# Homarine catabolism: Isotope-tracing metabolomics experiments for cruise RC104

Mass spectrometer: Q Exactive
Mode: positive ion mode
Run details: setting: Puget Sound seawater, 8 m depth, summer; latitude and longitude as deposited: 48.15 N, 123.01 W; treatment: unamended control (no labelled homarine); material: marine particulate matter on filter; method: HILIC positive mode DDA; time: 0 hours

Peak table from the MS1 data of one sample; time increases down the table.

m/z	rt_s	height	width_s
598.8921	881	2.6e4	13
880.4869	881	2.1e4	17
713.8862	881	2.0e4	16
699.9053	881	2.0e4	17
95.0475	881	1.9e4	31
365.0193	881	1.9e4	16
650.5004	881	1.9e4	13
280.9574	881	1.5e4	23
71.0691	881	1.4e4	21
585.8618	881	1.3e4	35
814.8995	881	1.2e4	16
626.8884	881	1.1e4	15
304.9954	881	9.8e3	41
179.0636	881	8.8e3	43
252.0129	881	7.9e3	10
297.0564	881	7.7e3	16
470.8808	882	3.8e4	38
252.9642	882	3.3e4	23
177.9479	882	3.3e4	26
448.8987	882	3.1e4	16
249.0181	882	2.5e4	14
115.5573	882	2.2e4	48
310.9522	882	2.1e4	19
95.5459	882	2.0e4	54
551.8722	882	1.7e4	21
281.9196	882	1.7e4	44
625.8393	882	1.6e4	29
91.5428	882	1.5e4	18
609.8619	882	1.5e4	34
585.8745	882	1.4e4	35
409.9684	882	1.4e4	20
409.9313	882	1.3e4	16
203.9939	882	1.1e4	29
231.9944	882	1.1e4	16
367.9706	883	4.2e4	20
396.9134	883	3.8e4	31
179.9809	883	2.4e4	27
766.4919	883	2.2e4	10
276.0527	883	2.1e4	19
386.9309	883	2.0e4	42
115.0602	883	2.0e4	8
263.9938	883	1.8e4	30
461.9273	883	1.5e4	35
493.9567	883	1.4e4	27
206.9903	883	1.3e4	30
256.2631	883	1.2e4	55
97.0400	883	1.2e4	26
187.1262	883	1.2e4	37
222.9868	883	1.1e4	15
141.0062	883	1.0e4	20
368.9587	883	1.0e4	9
145.9854	883	1.0e4	26
153.9570	883	9.9e3	24
374.9317	883	9.8e3	19
599.9539	883	7.0e3	8
294.9375	884	4.3e4	23
511.8949	884	3.0e4	35
422.8979	884	2.8e4	38
477.9050	884	2.3e4	32
881.4857	884	1.6e4	17
205.9937	884	1.6e4	21
266.9765	884	1.3e4	28
234.1850	884	1.2e4	281
611.8594	884	8.6e3	10
149.0596	884	7.5e3	14
363.9599	886	2.1e4	44
436.8783	886	1.9e4	30
416.0789	886	1.3e4	35
700.8692	886	1.2e4	34
293.9451	886	1.1e4	23
193.1334	886	7.9e3	23
261.9968	887	4.0e4	31
385.9346	887	1.8e4	41
245.0203	887	1.6e4	23
74.5311	887	1.1e4	13
99.0556	887	9.9e3	115
367.9083	887	9.9e3	20
398.9100	887	9.3e3	11
178.9970	887	9.3e3	11
163.9680	887	8.5e3	11
404.9865	887	8.2e3	35
321.9840	887	7.7e3	19
379.9375	889	2.0e4	42
182.0330	889	1.6e4	19
340.9440	889	1.1e4	41
297.8971	889	1.1e4	22
355.3679	889	1.1e4	32
183.0781	889	7.8e3	11
225.9796	890	1.2e4	29
98.9845	890	1.1e4	37
114.1046	890	9.5e3	54
495.8690	891	1.9e4	35
260.9874	891	1.3e4	34
205.9980	891	9.5e3	30
89.0602	891	8.4e3	69
290.2685	893	9.5e3	39
315.9584	893	9.0e3	15
486.8582	893	8.4e3	7
91.0547	894	1.6e4	11
109.1014	894	8.2e3	10
